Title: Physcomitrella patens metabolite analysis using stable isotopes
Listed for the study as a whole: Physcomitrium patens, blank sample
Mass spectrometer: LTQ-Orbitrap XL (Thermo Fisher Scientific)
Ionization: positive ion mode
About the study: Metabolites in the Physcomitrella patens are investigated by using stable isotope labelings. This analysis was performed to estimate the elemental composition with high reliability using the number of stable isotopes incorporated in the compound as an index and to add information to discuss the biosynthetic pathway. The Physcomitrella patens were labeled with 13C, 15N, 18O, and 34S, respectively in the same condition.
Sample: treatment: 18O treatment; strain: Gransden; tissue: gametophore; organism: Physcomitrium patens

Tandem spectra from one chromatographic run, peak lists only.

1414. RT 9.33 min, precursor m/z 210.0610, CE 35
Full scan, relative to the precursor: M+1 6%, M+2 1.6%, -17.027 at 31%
m/z,Int.
174.982,8.2
192.113,27.8
192.925,100.0
194.020,12.2

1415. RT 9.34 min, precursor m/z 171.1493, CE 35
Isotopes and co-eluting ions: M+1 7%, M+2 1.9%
m/z,Int.
83.061,4.6
100.100,2.7
115.007,2.4
128.995,10.3
130.009,22.2
135.049,16.8
138.082,2.5
141.105,9.5
143.000,12.8
153.143,100.0
156.127,7.8

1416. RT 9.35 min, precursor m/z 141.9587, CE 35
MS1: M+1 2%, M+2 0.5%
m/z,Int.
98.052,100.0
114.120,10.7

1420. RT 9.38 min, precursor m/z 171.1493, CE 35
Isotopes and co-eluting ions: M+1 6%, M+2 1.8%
m/z,Int.
91.083,5.9
101.082,13.8
113.139,5.7
130.107,24.7
140.930,5.1
143.138,12.8
153.065,100.0
153.928,5.1
161.088,4.5

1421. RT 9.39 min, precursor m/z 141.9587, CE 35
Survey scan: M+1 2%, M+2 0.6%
m/z,Int.
98.021,100.0
114.027,9.2

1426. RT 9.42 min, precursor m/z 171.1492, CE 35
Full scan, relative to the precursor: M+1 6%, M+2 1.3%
m/z,Int.
89.105,100.0
153.093,9.7

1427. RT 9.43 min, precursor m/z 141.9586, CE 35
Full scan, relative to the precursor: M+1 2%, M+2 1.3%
m/z,Int.
98.016,100.0
113.943,11.5

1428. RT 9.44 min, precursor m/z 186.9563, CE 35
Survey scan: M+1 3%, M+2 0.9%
m/z,Int.
97.037,16.1
115.011,29.6
125.064,21.7
128.982,10.0
140.994,5.7
143.011,25.8
145.968,100.0
163.993,11.8
169.128,5.1

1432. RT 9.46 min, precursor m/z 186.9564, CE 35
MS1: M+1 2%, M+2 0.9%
m/z,Int.
88.062,3.8
97.018,16.4
115.004,28.4
125.054,26.5
129.012,9.1
140.990,6.0
143.017,24.4
145.940,100.0
163.995,9.4
168.964,6.5

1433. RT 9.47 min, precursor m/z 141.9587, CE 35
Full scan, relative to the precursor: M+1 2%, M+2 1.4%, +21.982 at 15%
m/z,Int.
98.037,100.0
114.049,11.7

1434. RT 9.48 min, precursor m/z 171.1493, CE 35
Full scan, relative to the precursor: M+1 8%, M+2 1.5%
m/z,Int.
92.062,7.1
111.043,13.8
112.937,4.5
115.135,3.4
125.899,2.2
129.977,19.9
134.005,2.4
135.169,25.6
143.175,22.9
147.182,2.8
147.860,12.0
153.147,100.0
154.140,6.4
156.079,7.3
159.028,6.0
163.803,2.2

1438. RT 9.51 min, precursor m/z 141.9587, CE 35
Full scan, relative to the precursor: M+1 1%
m/z,Int.
98.016,100.0
114.049,9.6

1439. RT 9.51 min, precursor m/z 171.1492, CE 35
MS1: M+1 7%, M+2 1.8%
m/z,Int.
83.871,2.8
109.087,10.7
125.087,14.5
127.129,6.1
129.095,10.4
130.086,12.8
139.027,2.0
140.858,5.9
153.171,100.0
156.120,4.6
162.828,5.6

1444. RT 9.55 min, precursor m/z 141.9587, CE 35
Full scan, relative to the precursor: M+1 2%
m/z,Int.
98.021,100.0
114.043,10.8

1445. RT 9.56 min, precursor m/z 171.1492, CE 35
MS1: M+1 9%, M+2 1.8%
m/z,Int.
89.109,100.0
130.055,2.1
153.120,9.4

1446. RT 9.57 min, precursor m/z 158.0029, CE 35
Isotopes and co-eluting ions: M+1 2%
m/z,Int.
107.097,31.2
117.013,100.0
140.015,2.7

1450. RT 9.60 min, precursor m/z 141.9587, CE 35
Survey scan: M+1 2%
m/z,Int.
98.064,100.0
113.953,10.5

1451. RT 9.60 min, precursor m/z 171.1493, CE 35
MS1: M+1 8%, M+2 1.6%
m/z,Int.
89.111,100.0
153.063,9.7

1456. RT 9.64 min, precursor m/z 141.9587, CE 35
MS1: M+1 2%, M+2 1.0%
m/z,Int.
98.012,100.0
114.016,10.9

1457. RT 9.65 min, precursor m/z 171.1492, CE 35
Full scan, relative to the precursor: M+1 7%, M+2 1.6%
m/z,Int.
91.085,2.1
94.970,5.0
97.091,4.3
107.114,6.8
110.884,8.3
112.143,3.0
122.889,2.3
125.137,7.0
126.007,2.3
139.130,10.1
143.185,14.0
153.069,100.0
153.879,3.2
159.822,3.3

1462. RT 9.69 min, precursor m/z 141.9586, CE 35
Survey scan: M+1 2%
m/z,Int.
98.041,100.0
114.060,10.8

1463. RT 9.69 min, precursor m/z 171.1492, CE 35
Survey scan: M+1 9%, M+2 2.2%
m/z,Int.
67.072,2.4
81.096,2.1
98.051,2.3
100.070,2.7
125.146,18.9
129.045,18.5
129.866,7.7
135.107,42.2
137.887,2.4
139.153,11.5
141.108,4.2
143.083,13.1
153.142,100.0
158.939,2.8
162.900,8.8

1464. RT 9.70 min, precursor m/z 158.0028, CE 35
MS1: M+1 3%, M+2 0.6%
m/z,Int.
107.020,31.0
112.090,2.7
116.969,100.0
140.032,2.7
149.141,2.2

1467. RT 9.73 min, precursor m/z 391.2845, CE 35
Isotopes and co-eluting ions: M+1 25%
m/z,Int.
149.045,100.0
167.104,21.3
259.975,6.8
278.206,2.6
278.969,25.5

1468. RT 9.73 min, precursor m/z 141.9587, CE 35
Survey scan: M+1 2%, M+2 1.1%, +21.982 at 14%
m/z,Int.
98.029,100.0
114.057,10.3

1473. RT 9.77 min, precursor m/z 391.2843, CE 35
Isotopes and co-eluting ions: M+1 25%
m/z,Int.
149.098,100.0
167.061,20.4
278.862,30.0
373.092,2.7

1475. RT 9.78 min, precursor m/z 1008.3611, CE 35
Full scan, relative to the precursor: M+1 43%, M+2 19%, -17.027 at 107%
m/z,Int.
670.121,100.0

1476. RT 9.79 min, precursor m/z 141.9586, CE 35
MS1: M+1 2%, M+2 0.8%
m/z,Int.
95.060,5.1
96.094,12.2
98.029,100.0
114.114,8.9

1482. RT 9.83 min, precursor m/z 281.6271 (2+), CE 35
m/z,Int.
130.110,5.7
152.690,2.5
185.670,3.7
208.615,8.2
217.133,100.0
250.150,5.7
273.137,14.6
304.252,6.8

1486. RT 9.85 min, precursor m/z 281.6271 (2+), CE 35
m/z,Int.
130.057,6.1
152.624,2.2
185.671,4.6
208.642,7.7
217.094,100.0
217.696,2.1
250.160,7.0
273.135,16.4
304.168,6.5
433.256,2.1

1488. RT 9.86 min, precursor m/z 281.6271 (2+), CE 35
m/z,Int.
130.060,5.3
152.745,2.2
185.733,4.1
208.584,6.5
217.216,100.0
250.269,6.6
273.229,16.5
304.203,7.1

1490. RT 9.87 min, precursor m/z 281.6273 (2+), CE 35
m/z,Int.
130.084,5.3
152.707,2.7
185.754,4.7
208.735,9.6
217.234,100.0
218.213,2.4
250.235,6.3
273.218,17.9
304.137,6.7

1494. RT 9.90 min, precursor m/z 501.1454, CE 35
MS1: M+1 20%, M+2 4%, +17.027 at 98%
m/z,Int.
177.069,100.0
324.926,4.1
337.058,3.3
337.940,10.3
338.780,65.4
371.136,2.6
372.032,2.9
405.175,2.0
420.143,2.5
483.101,8.4

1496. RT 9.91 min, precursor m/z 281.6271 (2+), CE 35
m/z,Int.
130.051,4.5
185.692,3.9
208.601,6.1
217.242,100.0
218.215,2.3
250.257,4.1
273.247,12.6
304.235,5.4

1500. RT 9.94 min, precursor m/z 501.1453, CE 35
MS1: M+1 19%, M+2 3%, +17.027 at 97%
m/z,Int.
177.089,100.0
303.074,2.5
337.397,10.2
338.127,10.1
338.783,62.4
371.124,8.3
381.223,2.0
413.993,2.0
482.820,6.1

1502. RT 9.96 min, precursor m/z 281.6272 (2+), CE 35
m/z,Int.
130.046,6.9
134.066,3.9
152.650,2.6
185.692,5.1
208.733,10.1
217.255,100.0
218.224,3.0
238.935,2.2
250.253,6.7
263.027,3.4
263.917,2.2
265.093,2.5
273.099,12.9
273.945,3.4
304.139,8.6

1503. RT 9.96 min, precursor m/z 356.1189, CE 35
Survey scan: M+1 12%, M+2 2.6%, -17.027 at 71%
m/z,Int.
177.095,51.5
194.127,2.2
263.857,2.3
267.956,2.6
337.814,17.6
338.652,100.0

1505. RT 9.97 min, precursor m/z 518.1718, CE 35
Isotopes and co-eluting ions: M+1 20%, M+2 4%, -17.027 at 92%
m/z,Int.
177.078,11.5
324.874,4.4
338.141,8.5
338.850,19.4
388.335,3.5
499.547,11.5
500.572,100.0

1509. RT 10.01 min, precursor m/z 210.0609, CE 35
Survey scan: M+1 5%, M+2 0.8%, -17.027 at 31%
m/z,Int.
175.021,7.9
193.017,100.0
194.017,6.0

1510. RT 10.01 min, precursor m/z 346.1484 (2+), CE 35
m/z,Int.
214.112,6.6
217.119,25.2
250.171,3.0
273.157,3.7
281.663,100.0
304.188,2.1
314.663,2.6
337.523,7.9

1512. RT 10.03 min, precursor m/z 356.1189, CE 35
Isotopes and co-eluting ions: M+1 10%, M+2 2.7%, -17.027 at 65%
m/z,Int.
177.011,55.2
194.148,9.3
267.275,4.9
268.120,9.5
310.169,4.9
312.210,3.0
319.989,2.7
325.204,2.4
332.103,2.4
335.849,3.4
338.067,10.6
338.764,100.0

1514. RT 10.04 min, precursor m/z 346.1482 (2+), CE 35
m/z,Int.
214.122,5.3
217.251,27.8
250.266,3.6
273.137,4.2
281.742,100.0
282.737,2.4
304.193,2.2
314.778,2.6
337.557,4.9

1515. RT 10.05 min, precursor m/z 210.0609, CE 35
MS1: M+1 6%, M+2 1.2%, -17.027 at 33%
m/z,Int.
175.093,7.3
192.889,100.0
194.138,2.2

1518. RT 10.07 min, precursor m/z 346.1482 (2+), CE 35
m/z,Int.
214.098,4.2
217.220,24.3
250.262,3.3
273.103,3.5
281.727,100.0
337.703,6.4

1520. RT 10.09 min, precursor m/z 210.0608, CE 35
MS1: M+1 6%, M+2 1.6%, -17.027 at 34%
m/z,Int.
174.958,8.0
191.112,5.6
192.864,100.0

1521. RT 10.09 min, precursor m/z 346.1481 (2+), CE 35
m/z,Int.
214.176,4.5
217.131,23.8
250.172,3.1
273.072,3.5
281.663,100.0
304.260,2.0
314.622,2.4
337.590,6.1

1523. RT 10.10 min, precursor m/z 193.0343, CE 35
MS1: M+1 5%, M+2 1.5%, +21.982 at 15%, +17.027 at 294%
m/z,Int.
146.942,6.6
152.075,2.4
175.063,100.0
177.029,20.6
177.957,10.8

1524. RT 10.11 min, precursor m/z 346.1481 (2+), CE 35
m/z,Int.
214.226,3.0
217.239,25.0
250.265,3.2
273.189,3.5
281.760,100.0
314.905,2.4
337.618,5.5

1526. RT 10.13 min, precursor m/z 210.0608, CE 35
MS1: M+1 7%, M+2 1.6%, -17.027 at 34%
m/z,Int.
174.984,8.5
191.060,5.8
192.914,100.0
194.036,2.6

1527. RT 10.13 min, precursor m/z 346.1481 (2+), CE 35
m/z,Int.
214.124,4.0
217.185,23.5
250.193,3.0
273.101,3.8
281.675,100.0
314.674,2.5
337.602,5.6

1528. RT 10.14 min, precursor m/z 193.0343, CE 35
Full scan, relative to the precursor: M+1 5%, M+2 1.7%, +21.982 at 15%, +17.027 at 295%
m/z,Int.
147.114,7.3
151.959,2.7
174.962,100.0
176.949,19.7
177.980,9.0
